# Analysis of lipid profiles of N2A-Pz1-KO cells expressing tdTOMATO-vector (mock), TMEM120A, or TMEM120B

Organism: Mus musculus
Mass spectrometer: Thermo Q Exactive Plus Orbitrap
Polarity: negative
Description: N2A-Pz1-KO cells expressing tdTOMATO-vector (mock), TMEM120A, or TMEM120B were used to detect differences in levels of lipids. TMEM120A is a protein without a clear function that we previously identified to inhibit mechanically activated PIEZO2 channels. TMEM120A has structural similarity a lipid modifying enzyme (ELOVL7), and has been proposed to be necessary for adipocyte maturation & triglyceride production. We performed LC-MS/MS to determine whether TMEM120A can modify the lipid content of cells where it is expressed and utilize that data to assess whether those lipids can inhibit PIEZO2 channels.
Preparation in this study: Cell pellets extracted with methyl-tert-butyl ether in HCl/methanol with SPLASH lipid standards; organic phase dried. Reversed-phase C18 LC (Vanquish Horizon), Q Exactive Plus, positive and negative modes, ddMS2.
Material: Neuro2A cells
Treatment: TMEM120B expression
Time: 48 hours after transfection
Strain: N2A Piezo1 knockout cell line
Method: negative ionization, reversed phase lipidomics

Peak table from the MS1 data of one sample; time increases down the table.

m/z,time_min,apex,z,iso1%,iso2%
273.1859,9.88,6.0e4,-,-,-
272.2311,9.88,5.3e4,-,-,-
382.2961,9.88,5.2e4,-,-,-
704.3169,9.88,5.2e4,-,-,-
331.2103,9.88,4.8e4,-,-,-
421.3170,9.89,1.4e5,-,-,-
696.4089,9.89,8.7e4,-,-,-
239.0596,9.90,9.8e4,-,-,-
576.3304,9.90,8.8e4,-,-,-
388.2783,9.90,8.0e4,-,-,-
602.3820,9.90,6.1e4,1,38,-
436.2832,9.90,3.2e5,-,-,-
704.3741,9.90,1.1e5,-,-,-
984.6174,9.90,5.7e4,-,-,-
611.3161,9.91,9.1e4,-,-,-
752.4744,9.91,5.7e4,-,-,-
463.2829,9.92,1.5e5,-,-,-
777.4216,9.92,9.4e4,1,51,-
692.3169,9.92,7.8e4,-,-,-
387.2751,9.93,2.8e5,-,-,-
239.2016,9.93,2.2e5,-,-,-
220.0277,9.93,1.9e5,-,-,-
983.6142,9.93,1.0e5,-,-,-
610.3128,9.94,2.5e5,-,-,-
309.2434,9.95,1.5e5,1,27,-
437.2863,9.95,7.7e4,-,-,-
399.3227,9.95,6.4e4,-,-,-
608.3832,9.95,5.3e4,-,-,-
432.3695,9.96,6.8e4,-,-,-
512.3353,9.97,2.0e5,1,30,-
466.2939,9.97,8.1e4,-,-,-
688.3822,9.98,5.8e4,1,47,-
520.3016,9.99,1.4e5,1,30,-
985.6661,9.99,5.4e4,1,71,-
516.3091,10.00,3.0e5,1,29,-
261.0243,10.02,6.0e4,-,-,-
552.3665,10.02,5.4e4,1,44,-
349.2416,10.03,1.1e5,-,-,-
594.3772,10.05,2.8e5,1,35,8
648.3857,10.06,2.0e5,1,30,-
448.3198,10.06,9.5e4,-,-,-
640.4194,10.07,2.9e5,1,39,-
730.3897,10.09,7.5e4,-,-,-
771.4324,10.10,1.7e5,1,40,-
750.3215,10.11,9.8e4,1,38,-
462.2995,10.11,8.3e4,-,-,-
375.2751,10.11,5.3e4,-,-,-
587.3157,10.12,1.8e5,-,-,-
668.3153,10.13,2.1e5,-,-,-
463.3275,10.13,2.0e5,-,-,-
389.2696,10.13,1.4e5,-,-,-
213.1860,10.15,2.4e5,-,-,-
825.4787,10.15,8.2e4,-,-,-
669.3187,10.15,7.3e4,-,-,-
698.2877,10.16,2.9e5,1,37,11
358.2961,10.16,1.6e5,-,-,-
672.2704,10.16,5.2e4,-,-,-
546.3172,10.16,4.9e4,-,-,-
423.2879,10.17,1.3e5,-,-,-
594.3410,10.17,8.1e4,1,30,-
341.2695,10.18,8.3e4,1,27,-
757.3301,10.18,7.2e4,-,-,-
681.2977,10.18,6.9e4,1,48,-
381.2046,10.18,5.2e4,-,-,-
461.2908,10.19,1.7e5,-,-,-
671.2671,10.19,1.5e5,-,-,-
655.4211,10.19,5.1e4,1,45,-
627.3514,10.20,6.6e4,-,-,-
551.0317,10.20,6.5e4,-,-,-
738.4563,10.20,5.4e4,-,-,-
469.0291,10.21,1.4e5,1,15,-
799.4634,10.21,5.6e4,1,49,-
300.2049,10.22,1.2e5,-,-,-
206.0070,10.22,9.6e4,-,-,-
381.3373,10.22,6.8e4,-,-,-
321.2046,10.22,4.9e4,-,-,-
413.2908,10.24,2.2e5,-,-,-
323.2202,10.24,8.7e4,1,21,-
303.2348,10.24,7.0e4,-,-,-
347.2416,10.25,1.6e5,1,20,-
345.2259,10.26,1.2e5,-,-,-
237.0410,10.26,6.6e4,-,-,-
344.2296,10.26,5.5e4,-,-,-
554.3253,10.27,3.2e5,1,34,-
552.3302,10.27,1.3e5,1,33,-
346.2452,10.27,7.4e4,-,-,-
585.3518,10.27,7.0e4,-,-,-
596.3564,10.27,6.5e4,-,-,-
1027.6759,10.27,4.6e4,1,72,-
828.3884,10.28,1.4e5,1,40,-
666.3864,10.28,7.7e4,-,-,-
726.3972,10.28,4.9e4,1,52,-
233.0452,10.28,4.7e4,-,-,-
746.3844,10.28,2.7e5,1,44,11
568.3621,10.28,2.4e5,-,-,-
275.2015,10.28,2.0e5,-,-,-
508.3406,10.28,1.0e5,1,33,-
554.3826,10.28,1.0e5,1,30,-
365.2696,10.28,9.8e4,-,-,-
644.3932,10.28,9.7e4,-,-,-
